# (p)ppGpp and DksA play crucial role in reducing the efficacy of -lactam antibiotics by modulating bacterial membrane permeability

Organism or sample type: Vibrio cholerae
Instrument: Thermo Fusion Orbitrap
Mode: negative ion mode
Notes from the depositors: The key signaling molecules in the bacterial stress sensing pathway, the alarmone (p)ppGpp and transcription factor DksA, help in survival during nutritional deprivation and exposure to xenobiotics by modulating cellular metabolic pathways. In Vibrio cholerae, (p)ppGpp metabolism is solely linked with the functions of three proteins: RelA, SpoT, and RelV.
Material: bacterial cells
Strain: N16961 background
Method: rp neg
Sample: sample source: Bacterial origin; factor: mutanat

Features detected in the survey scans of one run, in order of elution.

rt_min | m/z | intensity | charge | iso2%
3.77 | 164.8361 | 1.7e4 | - | -
3.77 | 307.8906 | 1.7e4 | - | -
3.77 | 216.8771 | 1.3e4 | - | -
3.77 | 168.8362 | 9.7e3 | - | -
3.77 | 258.8192 | 7.4e3 | - | -
3.77 | 181.9174 | 6.2e3 | - | -
3.77 | 83.0500 | 5.2e3 | - | -
3.77 | 95.0249 | 3.0e3 | - | -
3.77 | 263.8559 | 2.8e3 | - | -
3.80 | 662.2168 | 2.4e4 | - | -
3.80 | 226.9661 | 1.6e4 | - | -
3.80 | 91.0141 | 1.5e4 | - | -
3.80 | 157.0117 | 1.2e4 | - | -
3.80 | 689.0881 | 1.1e4 | - | -
3.80 | 317.8305 | 1.1e4 | - | -
3.80 | 217.1195 | 9.7e3 | - | -
3.80 | 289.8857 | 7.5e3 | - | -
3.80 | 350.9285 | 4.7e3 | - | -
3.80 | 90.9524 | 3.0e3 | - | -
3.80 | 200.0632 | 2.9e3 | - | -
3.83 | 191.9462 | 3.1e4 | - | -
3.83 | 90.9930 | 1.7e4 | - | -
3.83 | 526.1306 | 8.7e3 | - | -
3.83 | 136.8630 | 7.2e3 | - | -
3.83 | 238.1086 | 5.6e3 | - | -
3.83 | 178.0873 | 5.4e3 | - | -
3.83 | 514.8935 | 4.7e3 | - | -
3.83 | 247.8850 | 3.9e3 | - | -
3.86 | 525.6296 | 3.1e4 | - | -
3.86 | 185.0455 | 4.1e3 | - | -
3.86 | 156.8948 | 3.3e3 | - | -
3.86 | 182.9547 | 3.2e3 | - | -
3.89 | 357.1055 | 1.2e4 | - | -
3.89 | 288.1567 | 4.4e3 | - | -
3.92 | 68.9956 | 6.7e3 | - | -
3.95 | 640.1349 | 3.4e4 | - | -
3.95 | 602.1571 | 2.8e4 | - | -
3.95 | 366.0458 | 1.8e4 | - | -
3.98 | 376.0666 | 3.3e4 | - | -
3.98 | 412.0425 | 2.4e4 | - | -
3.98 | 259.0462 | 2.0e4 | - | -
3.98 | 342.0403 | 1.3e4 | - | -
3.98 | 316.5318 | 1.1e4 | - | -
3.98 | 476.9893 | 1.1e4 | - | -
3.98 | 416.9783 | 6.0e3 | - | -
4.00 | 189.8579 | 3.4e4 | - | -
4.00 | 435.0496 | 1.6e4 | - | -
4.00 | 376.0805 | 1.3e4 | - | -
4.00 | 448.9889 | 1.1e4 | - | -
4.00 | 465.0398 | 4.2e3 | - | -
4.03 | 603.6615 | 2.4e4 | 2 | -
4.03 | 131.0348 | 2.4e4 | - | -
4.03 | 336.0429 | 1.4e4 | - | -
4.03 | 352.8538 | 1.3e4 | - | -
4.03 | 163.8973 | 8.7e3 | - | -
4.03 | 878.1759 | 7.2e3 | - | -
4.03 | 324.8810 | 7.2e3 | - | -
4.03 | 365.8839 | 5.9e3 | - | -
4.03 | 216.0514 | 5.7e3 | - | -
4.03 | 469.0525 | 5.4e3 | - | -
4.03 | 162.9398 | 3.4e3 | - | -
4.06 | 225.8974 | 3.6e4 | - | -
4.06 | 257.9138 | 2.0e4 | - | -
4.06 | 179.9362 | 1.6e4 | - | -
4.06 | 197.9024 | 1.4e4 | - | -
4.06 | 328.0454 | 1.4e4 | - | -
4.06 | 227.8944 | 1.3e4 | - | -
4.06 | 163.9413 | 1.1e4 | - | -
4.06 | 173.9261 | 9.7e3 | - | -
4.06 | 148.9187 | 8.9e3 | - | -
4.06 | 209.9191 | 8.4e3 | - | -
4.06 | 226.9092 | 7.5e3 | - | -
4.06 | 307.8562 | 7.2e3 | - | -
4.06 | 167.8366 | 6.7e3 | - | -
4.06 | 123.9463 | 6.0e3 | - | -
4.06 | 356.8307 | 5.8e3 | - | -
4.06 | 255.9220 | 5.2e3 | - | -
4.06 | 320.9039 | 4.6e3 | - | -
4.06 | 137.8989 | 4.4e3 | - | -
4.06 | 262.9119 | 4.2e3 | - | -
4.06 | 281.8538 | 3.6e3 | - | -
4.06 | 213.8732 | 3.6e3 | - | -
4.06 | 76.0119 | 3.3e3 | - | -
4.06 | 92.0097 | 3.1e3 | - | -
4.06 | 146.9316 | 3.0e3 | - | -
4.09 | 267.8481 | 2.9e4 | - | -
4.09 | 233.9308 | 2.6e4 | - | -
4.09 | 371.9012 | 2.3e4 | - | -
4.09 | 209.9491 | 1.5e4 | - | -
4.09 | 307.8907 | 1.2e4 | - | -
4.09 | 136.8628 | 7.4e3 | - | -
4.09 | 392.8684 | 7.4e3 | - | -
4.09 | 187.8735 | 7.1e3 | - | -
4.09 | 275.9188 | 7.0e3 | - | -
4.09 | 164.9474 | 5.9e3 | - | -
4.09 | 119.9074 | 5.8e3 | - | -
4.09 | 424.8183 | 5.3e3 | - | -
4.09 | 73.0293 | 5.0e3 | - | -
4.09 | 459.1735 | 4.6e3 | - | -
4.09 | 159.0073 | 3.9e3 | - | -
